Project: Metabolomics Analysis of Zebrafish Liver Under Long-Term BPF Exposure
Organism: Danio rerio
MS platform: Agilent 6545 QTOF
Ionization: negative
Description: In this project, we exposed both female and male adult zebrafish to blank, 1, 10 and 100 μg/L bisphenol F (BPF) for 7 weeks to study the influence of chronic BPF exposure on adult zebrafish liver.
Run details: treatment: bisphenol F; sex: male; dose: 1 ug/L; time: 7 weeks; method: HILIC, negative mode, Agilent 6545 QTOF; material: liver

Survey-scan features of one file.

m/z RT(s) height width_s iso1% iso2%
218.1 197 2.7e3 21 12 -
143.1 197 4.5e2 14 - -
157.1 201 5.2e2 19 - -
351.0 202 5.2e2 19 - -
135.0 202 4.7e2 8 - -
250.1 202 4.3e2 23 - -
336.9 203 9.5e2 77 - -
145.0 204 1.0e3 24 - -
127.0 204 6.2e2 21 - -
73.0 205 5.8e2 25 - -
143.1 206 5.9e2 18 - -
177.0 207 1.5e3 20 - -
166.1 208 3.0e3 169 - -
97.0 212 5.2e2 8 - -
256.2 212 3.7e2 16 - -
160.1 215 6.0e2 25 - -
326.0 217 5.7e2 19 - -
130.1 217 3.3e2 12 - -
153.0 218 5.5e2 24 - -
154.0 219 5.4e2 25 - -
232.9 220 4.2e2 66 - -
152.0 221 1.1e4 24 - -
143.1 221 4.4e2 11 - -
97.0 222 5.1e2 9 - -
157.1 224 5.5e2 35 - -
105.9 224 3.6e2 8 - -
101.1 224 3.2e2 13 - -
344.0 225 5.1e2 17 - -
87.0 227 4.2e2 15 - -
101.1 227 3.6e2 16 - -
111.0 228 4.9e2 23 - -
97.0 228 4.7e2 7 - -
173.0 228 3.2e2 5 - -
85.0 229 4.1e2 11 - -
184.1 229 3.7e2 37 - -
123.9 229 3.6e2 37 - -
227.0 230 1.6e3 19 - -
173.0 230 1.2e3 18 - -
129.0 231 1.4e3 28 - -
99.0 231 1.1e3 20 - -
164.1 231 7.3e2 17 - -
229.0 232 6.3e2 24 - -
143.1 233 4.7e2 50 - -
97.0 233 3.9e2 4 - -
174.0 234 3.7e2 18 - -
85.0 235 3.7e2 8 - -
254.0 235 3.7e2 26 - -
338.0 235 3.2e2 10 - -
91.0 237 3.9e3 20 - -
293.2 240 6.1e2 102 - -
87.0 240 3.2e2 28 - -
178.1 241 2.3e3 10 - -
116.1 242 1.1e3 10 - -
157.1 242 3.6e2 17 - -
162.1 242 3.5e2 5 - -
169.1 244 1.4e3 21 - -
353.2 246 5.0e2 4 - -
267.1 248 2.6e3 10 12 -
130.1 248 2.5e3 11 - -
135.0 248 1.9e3 10 - -
202.1 249 5.1e2 9 - -
160.1 250 8.7e2 10 - -
158.1 250 8.3e2 9 - -
144.1 250 3.7e2 9 - -
264.1 250 3.2e2 5 - -
175.0 254 3.1e2 20 - -
126.0 257 3.5e2 4 - -
325.2 257 3.2e2 18 - -
320.1 258 8.1e2 9 - -
272.9 259 4.2e2 80 - -
304.1 260 3.3e2 8 - -
256.1 265 4.3e2 44 - -
560.9 265 4.0e2 180 - -
317.0 265 3.4e2 15 - -
91.0 269 2.3e3 19 - -
343.1 269 8.9e2 8 - -
308.1 270 5.8e2 6 - -
376.9 271 3.9e2 18 - -
125.0 272 2.1e4 21 2 4
128.0 272 5.1e3 7 - -
299.0 272 1.4e3 21 - -
302.0 272 1.3e3 7 - -
196.1 272 1.1e3 6 - -
144.0 273 5.7e2 5 - -
80.0 273 5.5e2 24 - -
89.0 273 3.9e2 9 - -
189.0 274 5.4e3 6 9 -
146.0 274 2.0e3 7 - -
138.0 274 1.1e3 7 - -
139.1 274 6.3e2 5 - -
179.1 275 2.2e3 6 - -
151.0 275 8.0e2 10 - -
187.1 275 5.7e2 6 - -
306.1 275 4.9e2 8 - -
162.1 276 6.5e2 6 - -
148.0 277 1.0e3 5 - -
322.0 277 5.8e2 4 - -
203.1 278 4.4e2 9 - -
115.1 278 4.3e2 15 - -
140.1 280 3.5e2 14 - -
80.9 282 5.0e3 7 - -
78.9 282 4.6e3 7 - -
252.9 282 2.5e3 7 - -
254.9 282 2.4e3 7 - -
272.9 282 1.1e3 8 - -
270.9 282 9.5e2 8 - -
332.9 282 6.3e2 5 - -
115.1 282 5.3e2 26 - -
330.9 282 4.9e2 6 - -
140.9 283 5.7e2 4 - -
143.0 283 5.1e2 10 - -
202.1 283 3.3e2 6 - -
171.0 285 1.1e3 20 - -
87.0 285 4.0e2 44 - -
101.1 286 4.2e2 32 - -
311.2 287 5.6e2 9 - -
143.1 287 4.5e2 21 - -
258.9 287 3.6e2 17 - -
154.9 288 9.9e2 10 - -
146.1 288 6.7e2 6 - -
336.9 288 6.6e2 20 - -
153.0 288 5.2e2 5 - -
320.0 288 3.8e2 4 - -
311.0 288 3.6e2 13 - -
173.0 289 5.0e3 18 12 9
211.0 289 1.1e3 7 - -
325.2 289 3.2e2 5 - -
215.1 290 5.7e2 27 - -
105.0 292 3.6e2 4 - -
171.1 294 2.7e3 9 - -
286.9 295 1.1e3 14 - -
173.1 295 4.1e2 9 - -
210.9 296 3.2e3 13 - -
116.1 296 9.0e2 9 - -
346.9 296 5.7e2 13 - -
288.9 296 5.1e2 10 - -
132.0 296 4.4e2 7 - -
208.9 297 6.8e3 12 10 -
97.0 297 4.1e3 9 - -
227.0 297 1.8e3 15 - -
99.0 297 1.4e3 9 - -
229.0 297 7.6e2 14 - -
123.9 297 7.1e2 17 - -
125.9 297 5.4e2 20 - -
131.0 297 4.6e2 8 - -
246.1 298 5.4e2 8 - -
171.0 299 6.2e2 75 - -
348.9 299 5.5e2 12 - -
134.9 299 3.6e2 6 - -
212.0 300 6.4e2 10 - -
114.1 301 1.1e3 8 - -
282.1 302 6.4e2 10 - -
157.1 302 3.8e2 20 - -
312.0 305 4.9e2 8 - -
138.0 306 1.9e3 8 - -
135.0 306 1.4e3 9 - -
157.1 306 3.9e2 70 - -
339.9 307 6.2e2 102 - -
161.0 307 3.3e2 8 - -
157.1 308 4.0e2 56 - -
169.1 309 4.3e2 28 - -
195.9 309 3.8e2 16 - -
173.0 310 4.4e3 30 7 -
89.0 310 3.9e2 13 - -
311.2 310 3.4e2 7 - -
310.1 311 8.7e2 7 - -
293.0 311 3.9e2 46 - -
258.9 312 3.3e2 22 - -
131.0 313 3.7e2 5 - -
311.2 313 3.6e2 25 - -
96.0 314 8.2e2 96 - -
305.0 314 3.8e2 4 - -
115.1 315 5.2e2 19 - -
229.1 315 3.7e2 43 - -
325.2 315 3.2e2 19 - -
175.0 316 6.0e2 33 - -
184.1 316 5.7e2 79 - -
232.9 318 1.1e3 33 - -
81.0 318 3.9e2 52 - -
560.9 318 3.7e2 119 - -
105.9 318 3.5e2 13 - -
337.9 319 1.5e3 96 - -
180.1 320 1.1e3 9 - -
173.0 320 3.2e2 19 - -
165.0 321 9.8e2 11 - -
354.0 321 7.1e2 8 - -
293.2 321 4.7e2 61 - -
140.1 321 4.5e2 67 - -
101.0 321 4.2e2 140 - -
280.1 323 1.1e3 9 - -
252.1 323 7.0e2 9 - -
101.0 324 4.4e2 11 - -
310.9 325 5.1e2 33 - -
135.0 326 8.7e3 9 - -
309.0 326 7.5e2 8 - -
154.9 327 1.3e3 31 - -
239.0 327 3.6e2 9 - -
95.0 328 1.4e4 109 - -
173.0 328 7.0e3 31 11 -
127.1 328 5.1e2 6 - -
